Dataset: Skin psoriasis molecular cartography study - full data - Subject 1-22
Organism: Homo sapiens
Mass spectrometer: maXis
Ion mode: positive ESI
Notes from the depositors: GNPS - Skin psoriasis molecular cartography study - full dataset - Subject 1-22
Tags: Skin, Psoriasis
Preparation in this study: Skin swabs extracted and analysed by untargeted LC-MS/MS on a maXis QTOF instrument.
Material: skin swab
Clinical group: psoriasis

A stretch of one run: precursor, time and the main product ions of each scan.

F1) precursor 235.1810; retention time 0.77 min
• 86.0943 / 370
• 235.1830 / 1000

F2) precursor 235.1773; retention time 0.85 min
• 86.0960 / 154
• 124.0363 / 8
• 153.0631 / 6
• 190.1627 / 31
• 217.0469 / 17
• 217.1090 / 23
• 235.1801 / 1000

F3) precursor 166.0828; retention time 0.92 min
• 93.0688 / 20
• 102.9725 / 37
• 103.0518 / 20
• 120.0795 / 582
• 121.0841 / 78
• 124.0812 / 32
• 131.0501 / 43
• 162.0060 / 19
• 166.0863 / 1000

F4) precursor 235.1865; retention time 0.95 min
• 86.0957 / 1000
• 135.0804 / 141
• 218.1068 / 95

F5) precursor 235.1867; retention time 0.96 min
• 86.0939 / 1000
• 87.1006 / 85
• 116.0630 / 95
• 175.1104 / 153
• 190.1664 / 83
• 199.1237 / 83
• 207.1611 / 86
• 212.9545 / 142
• 228.9634 / 88

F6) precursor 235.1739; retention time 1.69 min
• 86.0970 / 1000
• 184.9689 / 150
• 206.0168 / 185

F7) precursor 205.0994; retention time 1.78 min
• 119.0675 / 55
• 132.0829 / 53
• 142.0634 / 35
• 145.0818 / 40
• 146.0567 / 130
• 170.0591 / 40
• 188.0708 / 1000
• 189.0730 / 258
• 205.0981 / 211

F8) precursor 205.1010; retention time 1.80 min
• 106.0267 / 40
• 140.0303 / 50
• 144.0745 / 45
• 146.0640 / 120
• 181.9439 / 32
• 187.1218 / 45
• 188.0707 / 1000
• 189.0729 / 137
• 190.0788 / 44
• 205.0978 / 374

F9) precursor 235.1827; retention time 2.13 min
• 86.0951 / 257
• 207.0258 / 16
• 227.1629 / 13
• 229.9828 / 28
• 235.1801 / 1000

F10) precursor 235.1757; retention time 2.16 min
• 86.0951 / 1000
• 87.0974 / 453
• 201.1059 / 371
• 210.9437 / 70
• 211.0629 / 148
• 216.9609 / 91
• 218.0147 / 169

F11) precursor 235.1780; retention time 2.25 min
• 86.0959 / 1000
• 87.1013 / 230
• 129.0539 / 226
• 189.0425 / 202
• 197.9684 / 187
• 208.1074 / 280
• 217.1087 / 132

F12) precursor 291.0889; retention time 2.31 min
• 123.0933 / 43
• 124.0448 / 212
• 139.0400 / 663
• 161.0619 / 325
• 163.0361 / 200
• 163.0737 / 94
• 165.0531 / 627
• 166.0501 / 247
• 169.0474 / 161
• 171.0267 / 125
• 177.0617 / 188
• 179.0708 / 90
• 183.1035 / 220
• 190.0777 / 118
• 207.0697 / 369
• 227.0214 / 267
• 245.0865 / 110
• 256.1605 / 110
• 267.9205 / 165
• 291.0856 / 1000

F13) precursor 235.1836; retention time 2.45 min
• 86.0948 / 114
• 121.0619 / 17
• 206.9824 / 18
• 230.9908 / 22
• 235.1817 / 1000

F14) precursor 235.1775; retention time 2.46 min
• 86.0927 / 138
• 87.0967 / 38
• 168.9675 / 24
• 219.0633 / 35
• 235.1802 / 1000

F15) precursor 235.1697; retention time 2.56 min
• 86.0948 / 1000
• 87.0965 / 145
• 117.9966 / 87
• 168.9612 / 139
• 189.1342 / 121
• 211.9822 / 153
• 212.9567 / 142
• 217.0512 / 126
• 222.9422 / 129
• 229.9911 / 97

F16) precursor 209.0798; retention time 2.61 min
• 184.9642 / 97
• 186.9603 / 24
• 209.0771 / 1000

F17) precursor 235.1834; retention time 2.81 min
• 86.0950 / 1000
• 87.0988 / 292
• 125.0312 / 276
• 136.0107 / 42
• 191.1441 / 180
• 199.8909 / 186

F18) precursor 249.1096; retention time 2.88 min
• 157.0628 / 814
• 167.0372 / 576
• 178.0601 / 695
• 204.0871 / 983
• 205.0905 / 1000
• 233.1603 / 441

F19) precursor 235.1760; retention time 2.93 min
• 86.0957 / 1000
• 86.1947 / 117

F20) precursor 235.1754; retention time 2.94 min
• 86.0934 / 1000
• 191.9933 / 227
• 212.9272 / 162
• 217.1019 / 197

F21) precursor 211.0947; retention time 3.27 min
• 147.1217 / 95
• 169.0756 / 110
• 191.0741 / 82
• 211.0923 / 1000

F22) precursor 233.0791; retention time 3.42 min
• 232.0610 / 24
• 233.0792 / 1000
• 233.1606 / 23
• 233.2585 / 16

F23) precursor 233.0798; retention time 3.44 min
• 86.0937 / 159
• 150.9304 / 100
• 233.0805 / 1000

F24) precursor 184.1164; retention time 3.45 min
• 79.0157 / 158
• 97.9738 / 178
• 106.0242 / 178
• 116.9693 / 197
• 163.1124 / 211
• 167.1102 / 135
• 177.9786 / 92
• 179.0968 / 155
• 184.1129 / 1000

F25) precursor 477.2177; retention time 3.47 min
• 109.0311 / 123
• 165.0586 / 143
• 205.1263 / 128
• 211.0744 / 125
• 219.0735 / 235
• 223.0698 / 350
• 231.0850 / 151
• 251.1033 / 115
• 267.0956 / 123
• 277.0834 / 113
• 277.1174 / 164
• 278.1755 / 105
• 279.1389 / 1000
• 280.1435 / 135
• 281.1382 / 215
• 281.9910 / 123
• 291.1325 / 169
• 297.1457 / 816
• 298.1577 / 192
• 315.1505 / 113
• 316.1596 / 87
• 361.2319 / 105
• 383.0851 / 72
• 400.9847 / 118
• 412.9715 / 148
• 415.2081 / 79
• 474.2140 / 69
• 477.2134 / 210

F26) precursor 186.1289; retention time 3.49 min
• 99.0612 / 184
• 125.0364 / 194
• 145.1073 / 169
• 152.0804 / 151
• 159.0105 / 83
• 163.1139 / 1000
• 164.1230 / 106
• 165.1100 / 136
• 179.0624 / 93
• 180.0074 / 212
• 181.1238 / 484
• 186.1310 / 663

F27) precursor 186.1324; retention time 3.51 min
• 107.0855 / 209
• 114.9744 / 179
• 127.0984 / 224
• 142.9920 / 122
• 148.0806 / 54
• 153.9573 / 161
• 163.0866 / 113
• 163.1132 / 555
• 167.1075 / 110
• 181.1223 / 284
• 186.1299 / 1000

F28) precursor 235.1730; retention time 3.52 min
• 86.0969 / 1000
• 192.9427 / 57
• 212.0150 / 71
• 219.1732 / 91
• 231.8446 / 81

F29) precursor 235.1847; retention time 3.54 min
• 86.0938 / 1000
• 176.0466 / 142
• 177.0168 / 191
• 217.0852 / 142

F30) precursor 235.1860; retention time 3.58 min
• 86.0959 / 134
• 191.0669 / 27
• 199.1044 / 21
• 235.1825 / 1000

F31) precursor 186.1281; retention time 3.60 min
• 125.0304 / 211
• 128.0983 / 118
• 145.1057 / 288
• 151.1092 / 111
• 153.0927 / 136
• 162.0964 / 146
• 163.1155 / 1000
• 164.1280 / 144
• 180.0200 / 154
• 181.1252 / 658
• 181.9519 / 180
• 186.1311 / 943

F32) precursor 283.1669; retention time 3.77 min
• 107.0478 / 817
• 108.0525 / 627
• 124.0841 / 95
• 125.0499 / 241
• 147.0840 / 348
• 156.0093 / 241
• 189.1303 / 1000
• 267.1888 / 342

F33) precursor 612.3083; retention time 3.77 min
• 87.0445 / 207
• 107.0479 / 125
• 108.0480 / 149
• 112.9916 / 239
• 115.0412 / 155
• 137.0591 / 139
• 150.0747 / 239
• 167.0728 / 163
• 181.0534 / 117
• 221.1433 / 174
• 276.1502 / 168
• 283.1701 / 1000
• 302.1787 / 122
• 307.1658 / 375
• 311.1528 / 120
• 338.1149 / 109
• 353.1156 / 141
• 364.2080 / 114
• 379.1970 / 266
• 385.1267 / 212
• 391.1802 / 155
• 398.1361 / 109
• 400.2164 / 114
• 501.1820 / 125
• 526.9358 / 128
• 553.2275 / 106
• 581.3776 / 182
• 609.2244 / 125

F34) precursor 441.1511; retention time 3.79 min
• 96.0153 / 123
• 125.0251 / 211
• 137.0554 / 164
• 161.1416 / 126
• 186.9983 / 140
• 200.0387 / 184
• 205.1175 / 216
• 210.0898 / 120
• 211.1350 / 38
• 226.0183 / 111
• 267.0146 / 161
• 267.1051 / 187
• 293.0760 / 91
• 304.0615 / 117
• 329.1662 / 58
• 359.0604 / 114
• 383.1639 / 102
• 384.2286 / 225
• 399.0789 / 94
• 420.2103 / 126
• 425.1851 / 111
• 438.1178 / 114
• 439.0688 / 102
• 439.2569 / 117
• 441.1573 / 1000

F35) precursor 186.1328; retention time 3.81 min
• 75.0257 / 142
• 88.9533 / 142
• 93.0373 / 66
• 108.0385 / 147
• 127.0962 / 151
• 127.8547 / 85
• 146.9613 / 75
• 163.1143 / 802
• 164.1173 / 79
• 165.1122 / 65
• 180.1166 / 98
• 181.1283 / 643
• 181.9494 / 79
• 182.1229 / 81
• 186.1336 / 1000

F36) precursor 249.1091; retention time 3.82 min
• 180.0390 / 92
• 189.1164 / 52
• 215.1434 / 197
• 231.1457 / 197
• 244.1141 / 144
• 249.1131 / 1000

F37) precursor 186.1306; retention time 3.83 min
• 93.0378 / 109
• 97.0117 / 80
• 109.0601 / 100
• 121.0696 / 102
• 127.0957 / 120
• 145.1018 / 302
• 161.1048 / 96
• 163.1143 / 875
• 164.1143 / 150
• 165.0140 / 84
• 165.1104 / 78
• 171.0590 / 75
• 181.1268 / 523
• 182.1326 / 90
• 186.1326 / 1000

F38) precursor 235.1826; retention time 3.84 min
• 86.0939 / 105
• 195.1038 / 19
• 217.9897 / 18
• 235.1799 / 1000

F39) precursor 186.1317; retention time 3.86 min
• 93.0341 / 43
• 95.0178 / 78
• 103.0578 / 52
• 117.0744 / 69
• 145.1076 / 148
• 146.1023 / 67
• 158.1419 / 75
• 163.1138 / 1000
• 164.1156 / 82
• 181.1240 / 219
• 182.1313 / 47
• 186.1301 / 861

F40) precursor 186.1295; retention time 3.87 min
• 75.0253 / 45
• 79.0206 / 56
• 84.9598 / 59
• 94.0357 / 32
• 100.0670 / 64
• 109.0982 / 49
• 127.0931 / 169
• 139.0531 / 54
• 145.1015 / 92
• 163.1145 / 1000
• 164.1122 / 75
• 167.1018 / 49
• 181.1256 / 161
• 182.9618 / 56
• 186.1302 / 390

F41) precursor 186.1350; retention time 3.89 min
• 101.9517 / 59
• 121.0665 / 56
• 127.0928 / 78
• 145.0974 / 37
• 146.9586 / 57
• 153.0999 / 36
• 153.9539 / 32
• 163.1150 / 1000
• 164.1187 / 222
• 176.1348 / 43
• 181.1293 / 321
• 186.1310 / 394

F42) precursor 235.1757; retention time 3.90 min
• 86.0946 / 1000
• 125.0304 / 62
• 155.1036 / 99
• 168.9923 / 148
• 176.0863 / 47

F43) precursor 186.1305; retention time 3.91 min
• 75.0242 / 62
• 99.0595 / 50
• 122.1061 / 67
• 127.0891 / 112
• 141.0912 / 49
• 145.1066 / 165
• 159.0054 / 31
• 163.1138 / 803
• 164.1170 / 40
• 165.1063 / 84
• 181.1252 / 188
• 186.1320 / 1000

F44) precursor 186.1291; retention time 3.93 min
• 89.0398 / 57
• 99.0617 / 66
• 127.0938 / 49
• 144.9683 / 43
• 145.1046 / 151
• 163.1169 / 976
• 163.9361 / 51
• 164.1161 / 113
• 181.1244 / 348
• 182.1241 / 42
• 186.1309 / 1000

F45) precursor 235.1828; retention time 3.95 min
• 86.0951 / 111
• 87.1057 / 38
• 99.9837 / 31
• 130.0783 / 26
• 169.0149 / 28
• 175.1087 / 9
• 187.0717 / 31
• 206.9752 / 30
• 229.9958 / 20
• 235.1803 / 1000

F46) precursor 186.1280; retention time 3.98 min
• 93.0349 / 62
• 121.0669 / 43
• 127.0870 / 35
• 145.1046 / 137
• 146.1141 / 49
• 147.1123 / 43
• 163.1129 / 1000
• 164.1136 / 85
• 181.1246 / 243
• 182.1195 / 31

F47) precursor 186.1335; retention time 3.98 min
• 75.0224 / 46
• 127.0954 / 94
• 145.1065 / 32
• 163.1154 / 1000
• 164.1192 / 70
• 165.1149 / 103
• 181.1234 / 127
• 182.1336 / 40
• 186.1323 / 712

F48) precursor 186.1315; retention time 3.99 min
• 103.0573 / 74
• 107.0517 / 40
• 116.0053 / 41
• 127.0946 / 122
• 128.0965 / 35
• 139.0785 / 40
• 145.1003 / 54
• 158.1191 / 42
• 163.1162 / 1000
• 164.1207 / 88
• 181.1262 / 461
• 182.1238 / 46
• 186.1284 / 643

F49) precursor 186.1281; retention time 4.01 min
• 77.0045 / 70
• 89.0385 / 123
• 93.0330 / 57
• 99.0661 / 52
• 127.0943 / 113
• 128.0910 / 54
• 145.1027 / 50
• 163.1159 / 1000
• 164.1199 / 192
• 177.0236 / 74
• 181.1246 / 180
• 183.1245 / 62
• 186.1304 / 672

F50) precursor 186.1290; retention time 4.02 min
• 85.0433 / 76
• 119.9724 / 31
• 127.0926 / 97
• 131.9741 / 49
• 145.1051 / 156
• 163.1151 / 1000
• 164.1221 / 51
• 180.0072 / 31
• 181.1250 / 372
• 186.1314 / 922

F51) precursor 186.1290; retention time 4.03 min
• 75.0284 / 53
• 95.0837 / 40
• 99.0638 / 42
• 122.0711 / 49
• 127.0371 / 54
• 127.0931 / 62
• 128.0915 / 51
• 129.0963 / 43
• 145.1020 / 174
• 151.1136 / 34
• 163.1142 / 1000
• 164.1184 / 32
• 181.1257 / 458
• 186.1318 / 515
